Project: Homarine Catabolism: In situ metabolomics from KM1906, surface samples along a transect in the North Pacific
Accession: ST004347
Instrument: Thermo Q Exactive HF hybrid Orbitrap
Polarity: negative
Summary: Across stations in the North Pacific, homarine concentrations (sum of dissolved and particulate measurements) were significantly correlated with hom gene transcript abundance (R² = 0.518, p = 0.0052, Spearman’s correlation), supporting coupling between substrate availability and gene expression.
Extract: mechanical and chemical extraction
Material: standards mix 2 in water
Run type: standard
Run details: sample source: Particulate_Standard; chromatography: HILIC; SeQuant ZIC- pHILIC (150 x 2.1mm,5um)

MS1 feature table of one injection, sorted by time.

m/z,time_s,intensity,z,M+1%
135.055,1123,7.3e4,-,-
112.984,1123,7.1e4,-,-
122.035,1124,2.8e5,-,-
116.024,1124,1.2e5,-,-
138.030,1124,7.8e4,-,-
143.070,1124,7.3e4,-,-
514.835,1124,7.0e4,-,-
338.895,1124,6.7e4,-,-
150.030,1124,6.7e4,-,-
84.019,1124,5.3e4,-,-
286.912,1125,8.7e4,-,-
184.062,1125,7.6e4,-,-
113.034,1125,7.2e4,-,-
96.055,1125,7.1e4,-,-
165.077,1125,6.6e4,-,-
293.176,1125,6.2e4,-,-
185.082,1125,6.0e4,-,-
69.008,1126,5.9e4,-,-
110.043,1126,5.4e4,-,-
274.880,1126,5.3e4,-,-
216.921,1126,7.7e4,-,-
227.201,1127,4.8e4,-,-
61.017,1128,2.0e5,-,-
119.060,1128,4.9e4,-,-
89.013,1128,4.9e4,-,-
380.862,1129,1.1e5,-,-
473.283,1130,6.7e4,-,-
140.045,1130,6.0e4,-,-
151.039,1131,5.7e4,-,-
123.901,1132,9.4e4,-,-
197.957,1132,6.1e4,-,-
78.958,1133,6.3e4,-,-
340.930,1133,5.6e4,-,-
214.081,1134,3.4e5,-,-
280.903,1134,7.0e4,-,-
61.036,1135,5.8e4,-,-
518.806,1135,5.4e4,-,-
227.048,1136,8.3e4,-,-
366.927,1136,5.8e4,-,-
237.124,1137,8.3e4,-,-
94.029,1137,7.5e4,-,-
93.017,1137,6.2e4,-,-
116.034,1138,4.7e4,-,-
157.051,1139,2.1e5,-,-
134.071,1139,9.2e4,-,-
198.078,1139,9.1e4,-,-
127.050,1139,6.2e4,-,-
216.089,1139,5.4e4,-,-
192.022,1139,5.2e4,-,-
201.078,1140,6.7e4,-,-
187.097,1140,5.3e4,-,-
140.977,1140,5.0e4,-,-
147.029,1141,8.9e4,-,-
472.951,1142,8.0e4,3,81
210.931,1142,7.8e4,-,-
496.824,1142,5.0e4,-,-
216.921,1143,7.3e4,-,-
475.842,1143,5.6e4,-,-
212.876,1144,1.1e5,-,-
143.070,1144,6.0e4,-,-
74.992,1145,5.3e4,-,-
139.050,1146,6.7e4,-,-
129.018,1146,6.3e4,-,-
95.024,1147,2.2e5,-,-
136.947,1147,8.6e4,-,-
337.898,1147,8.2e4,-,-
274.881,1147,6.7e4,-,-
128.034,1147,6.5e4,-,-
92.024,1148,4.1e5,-,-
122.035,1148,4.1e5,-,-
163.062,1148,4.1e5,-,-
121.051,1148,4.0e5,-,-
68.013,1148,3.9e5,-,-
171.067,1148,3.5e5,-,-
157.051,1148,3.4e5,-,-
130.040,1148,3.4e5,-,-
105.045,1148,3.4e5,-,-
118.040,1148,3.3e5,-,-
134.035,1148,3.3e5,-,-
133.051,1148,3.1e5,-,-
159.067,1148,2.9e5,-,-
123.055,1148,2.9e5,-,-
186.078,1148,2.8e5,-,-
107.024,1148,2.6e5,-,-
150.066,1148,2.4e5,-,-
189.077,1148,2.4e5,-,-
162.066,1148,2.3e5,-,-
175.062,1148,2.3e5,-,-
65.997,1148,2.3e5,-,-
93.008,1148,1.9e5,-,-
147.067,1148,1.9e5,-,-
90.009,1148,1.9e5,-,-
121.040,1148,1.8e5,-,-
172.062,1148,1.8e5,-,-
111.055,1148,1.7e5,-,-
119.024,1148,1.7e5,-,-
160.051,1148,1.5e5,-,-
164.046,1148,1.4e5,-,-
116.024,1148,1.3e5,-,-
166.061,1148,1.3e5,-,-
216.089,1148,1.2e5,-,-
198.078,1148,1.1e5,-,-
191.056,1148,1.1e5,-,-
183.067,1148,8.7e4,-,-
227.048,1148,8.6e4,-,-
123.019,1148,8.6e4,-,-
165.077,1148,8.1e4,-,-
204.088,1148,8.0e4,-,-
94.029,1148,7.7e4,-,-
201.078,1148,7.7e4,-,-
119.060,1148,7.6e4,-,-
110.024,1148,7.0e4,-,-
164.082,1148,6.0e4,-,-
193.073,1148,6.0e4,-,-
135.030,1148,5.7e4,-,-
224.878,1148,5.3e4,-,-
124.050,1149,2.1e5,-,-
184.937,1149,1.9e5,-,-
173.046,1149,1.1e5,-,-
212.235,1149,9.3e4,-,-
146.035,1149,8.6e4,-,-
228.089,1149,7.6e4,-,-
188.057,1149,7.4e4,-,-
203.093,1149,6.9e4,-,-
256.914,1149,5.0e4,-,-
93.033,1150,2.7e5,-,-
67.029,1150,1.0e5,-,-
69.008,1150,7.7e4,-,-
120.019,1150,6.9e4,-,-
205.073,1150,5.4e4,-,-
132.019,1150,5.0e4,-,-
158.016,1150,4.8e4,-,-
98.035,1150,4.7e4,-,-
165.040,1150,4.7e4,-,-
120.056,1151,3.0e5,-,-
212.132,1151,1.2e5,-,-
184.062,1151,8.9e4,-,-
114.935,1151,8.4e4,-,-
138.030,1151,6.8e4,-,-
156.056,1151,6.8e4,-,-
123.949,1151,5.0e4,-,-
123.995,1151,4.8e4,-,-
133.040,1152,1.4e5,-,-
96.055,1152,8.1e4,-,-
112.998,1152,7.1e4,-,-
135.055,1152,6.9e4,-,-
96.987,1152,5.1e4,-,-
190.073,1153,1.1e5,-,-
105.935,1153,8.0e4,-,-
260.874,1153,6.9e4,-,-
484.880,1153,6.4e4,-,-
283.630,1153,6.0e4,-,-
72.008,1153,5.6e4,-,-
127.050,1153,5.6e4,-,-
157.011,1155,1.1e5,-,-
116.982,1155,8.6e4,-,-
184.967,1155,6.8e4,-,-
328.925,1155,5.7e4,-,-
227.048,1156,1.0e5,-,-
91.029,1157,4.0e5,-,-
61.017,1157,1.7e5,-,-
112.984,1157,5.6e4,-,-
178.061,1158,6.0e4,-,-
61.000,1159,3.0e5,-,-
262.953,1159,8.5e4,-,-
195.939,1159,5.3e4,-,-
473.283,1160,7.3e4,-,-
338.895,1160,5.7e4,-,-
117.018,1161,3.5e5,-,-
212.017,1162,1.1e5,-,-
311.169,1162,9.4e4,-,-
337.898,1162,8.6e4,-,-
498.832,1162,6.9e4,-,-
99.044,1162,4.9e4,-,-
211.912,1163,1.5e5,-,-
192.911,1163,8.0e4,-,-
212.235,1163,7.9e4,-,-
143.070,1163,7.5e4,-,-
227.201,1163,5.8e4,-,-
472.951,1164,6.7e4,-,-
158.016,1165,7.2e4,-,-
112.984,1165,5.2e4,-,-
294.888,1166,7.7e4,-,-
274.881,1166,5.6e4,-,-
63.961,1166,4.6e4,-,-
151.039,1167,7.2e4,-,-
257.925,1168,8.0e4,-,-
340.930,1168,8.4e4,-,-
184.967,1168,7.7e4,-,-
199.007,1168,7.6e4,-,-
140.977,1168,6.0e4,-,-
536.817,1168,5.4e4,-,-
122.035,1170,3.9e5,-,-
133.051,1170,3.1e5,-,-
138.030,1170,8.8e4,-,-
96.055,1170,6.0e4,-,-
179.057,1170,5.7e4,-,-
212.133,1171,1.1e5,-,-
222.914,1171,6.9e4,-,-
128.034,1171,6.8e4,-,-
74.990,1171,5.1e4,-,-
61.001,1172,3.0e5,-,-
78.958,1172,6.6e4,-,-
129.018,1172,6.5e4,-,-
158.016,1172,5.4e4,-,-
102.027,1172,4.9e4,-,-
114.935,1173,7.1e4,-,-
191.056,1173,7.0e4,-,-
210.931,1173,6.3e4,-,-
138.940,1173,5.4e4,-,-
93.008,1174,1.6e5,-,-
69.008,1174,8.6e4,-,-
165.040,1174,6.1e4,-,-
366.926,1175,6.8e4,-,-
136.935,1175,4.6e4,-,-
136.947,1176,6.3e4,-,-
102.055,1176,5.2e4,-,-
227.047,1177,9.0e4,-,-
227.045,1178,8.2e4,-,-
164.951,1178,6.5e4,-,-
122.966,1179,2.6e5,-,-
157.086,1179,6.3e4,-,-
146.024,1181,7.9e4,-,-
484.879,1181,7.1e4,-,-
136.051,1182,3.9e5,-,-
436.858,1182,1.2e5,-,-
114.935,1182,8.2e4,-,-
322.886,1182,7.7e4,-,-
222.926,1182,6.0e4,-,-
175.062,1183,2.4e5,-,-
107.043,1183,2.1e5,-,-
184.062,1183,1.2e5,-,-
161.082,1183,8.6e4,-,-
200.057,1183,7.7e4,-,-
100.003,1183,6.1e4,-,-
214.080,1183,3.7e5,-,-
297.917,1183,8.0e4,-,-
203.093,1184,7.0e4,-,-
283.630,1185,5.3e4,-,-
206.950,1185,4.9e4,-,-
133.051,1186,3.4e5,-,-
147.067,1186,2.6e5,-,-
149.046,1186,2.4e5,-,-
90.008,1186,2.3e5,-,-
186.078,1186,2.2e5,-,-
173.046,1186,2.0e5,-,-
133.040,1186,2.0e5,-,-
119.024,1186,2.0e5,-,-
160.051,1186,2.0e5,-,-
116.024,1186,1.9e5,-,-
202.073,1186,1.7e5,-,-
161.046,1186,1.6e5,-,-
178.061,1186,1.5e5,-,-
201.078,1186,1.4e5,-,-
190.073,1186,1.4e5,-,-
191.093,1186,1.4e5,-,-
216.089,1186,1.3e5,-,-
89.013,1186,1.3e5,-,-
205.073,1186,1.1e5,-,-
141.030,1186,1.0e5,-,-
156.056,1186,1.0e5,-,-
183.067,1186,9.6e4,-,-
165.077,1186,9.3e4,-,-
210.078,1186,8.7e4,-,-
159.030,1186,8.6e4,-,-
204.088,1186,8.6e4,-,-
203.056,1186,8.6e4,-,-
196.062,1186,8.2e4,-,-
146.054,1186,7.3e4,-,-
199.062,1186,7.0e4,-,-
112.998,1186,6.8e4,-,-
176.082,1186,6.5e4,-,-
61.017,1187,1.2e5,-,-
119.060,1187,9.6e4,-,-
215.009,1187,6.4e4,-,-
174.078,1187,5.8e4,-,-
123.901,1187,5.7e4,-,-
135.035,1187,5.7e4,-,-
396.970,1187,4.7e4,-,-
126.030,1187,4.7e4,-,-
262.907,1188,6.1e4,-,-
129.029,1189,6.4e4,-,-
104.024,1190,6.8e4,-,-
115.014,1190,6.0e4,-,-
61.001,1191,2.8e5,-,-
227.057,1191,1.4e5,-,-
176.046,1191,6.6e4,-,-
176.057,1191,5.0e4,-,-
81.045,1192,2.8e5,-,-
72.008,1192,8.3e4,-,-
154.061,1192,6.5e4,-,-
151.039,1192,5.6e4,-,-
123.055,1193,3.4e5,-,-
135.055,1193,1.4e5,-,-
227.044,1193,9.9e4,-,-
107.037,1193,7.6e4,-,-
212.235,1193,5.0e4,-,-
76.003,1193,5.0e4,-,-
156.056,1194,6.4e4,-,-
88.003,1194,5.2e4,-,-
222.914,1195,6.8e4,-,-
227.047,1196,9.2e4,-,-
94.003,1196,7.4e4,-,-
217.072,1196,6.2e4,-,-
135.035,1196,5.9e4,-,-
110.035,1197,2.8e5,-,-
93.008,1197,2.4e5,-,-
172.062,1197,1.7e5,-,-
200.094,1197,1.1e5,-,-
191.057,1197,1.1e5,-,-
135.019,1197,1.0e5,-,-
232.084,1197,9.0e4,-,-
110.024,1197,7.1e4,-,-
280.903,1197,6.7e4,-,-
116.982,1197,6.1e4,-,-
158.016,1197,5.7e4,-,-
167.057,1197,5.4e4,-,-
206.950,1197,5.0e4,-,-
196.936,1197,4.9e4,-,-
187.062,1197,2.0e5,-,-
146.035,1197,1.4e5,-,-
210.931,1197,7.3e4,-,-
169.051,1197,5.5e4,-,-
159.030,1197,5.2e4,-,-
185.082,1198,8.5e4,-,-
176.082,1198,6.7e4,-,-
334.896,1198,6.1e4,-,-
180.077,1198,5.0e4,-,-
366.927,1198,4.7e4,-,-
78.958,1199,5.0e4,-,-
211.277,1200,1.1e5,-,-
325.184,1200,8.5e4,-,-
114.935,1201,7.1e4,-,-
293.176,1202,5.7e4,-,-
187.097,1202,5.5e4,-,-
113.023,1202,5.1e4,-,-
237.124,1203,8.4e4,-,-
472.951,1203,6.9e4,-,-
286.912,1204,9.3e4,-,-
212.236,1204,6.5e4,-,-
200.057,1205,6.7e4,-,-
350.860,1206,1.0e5,-,-
186.933,1206,9.0e4,-,-
211.911,1206,8.8e4,-,-
254.906,1206,7.7e4,-,-
66.008,1207,4.1e5,-,-
157.051,1207,3.7e5,-,-
81.045,1207,3.3e5,-,-
65.997,1207,3.1e5,-,-
108.019,1207,3.1e5,-,-
162.066,1207,3.0e5,-,-
90.009,1207,2.5e5,-,-
111.055,1207,2.4e5,-,-
111.019,1207,2.3e5,-,-
116.024,1207,2.0e5,-,-
190.073,1207,1.5e5,-,-
140.045,1207,1.5e5,-,-
119.024,1207,1.4e5,-,-
139.050,1207,1.4e5,-,-
120.019,1207,1.1e5,-,-
135.030,1207,1.1e5,-,-
179.057,1207,1.1e5,-,-
178.061,1207,1.0e5,-,-
174.066,1207,9.5e4,-,-
146.054,1207,9.3e4,-,-
205.073,1207,9.2e4,-,-
133.059,1207,9.0e4,-,-
98.035,1207,9.0e4,-,-
185.083,1207,8.4e4,-,-
137.046,1207,8.0e4,-,-
110.024,1207,7.6e4,-,-
156.056,1207,7.3e4,-,-
141.030,1207,6.7e4,-,-
177.041,1207,6.2e4,-,-
82.029,1208,4.1e5,-,-
128.034,1208,6.9e4,-,-
157.086,1208,6.8e4,-,-
129.018,1208,5.8e4,-,-
116.034,1208,5.0e4,-,-
92.032,1209,6.0e4,-,-
220.936,1209,5.6e4,-,-
498.832,1209,5.2e4,-,-
212.131,1210,1.1e5,-,-
322.886,1210,8.0e4,-,-
473.282,1210,7.7e4,-,-
340.931,1210,6.1e4,-,-
259.921,1210,5.0e4,-,-
334.896,1210,4.7e4,-,-
173.046,1211,1.9e5,-,-
118.941,1211,8.9e4,-,-
158.046,1211,7.3e4,-,-
151.050,1211,7.2e4,-,-
165.077,1211,7.0e4,-,-
165.040,1211,6.2e4,-,-
218.068,1211,5.5e4,-,-
228.088,1211,1.0e5,-,-
164.082,1211,8.8e4,-,-
174.078,1211,8.2e4,-,-
191.093,1211,8.1e4,-,-
146.024,1211,7.0e4,-,-
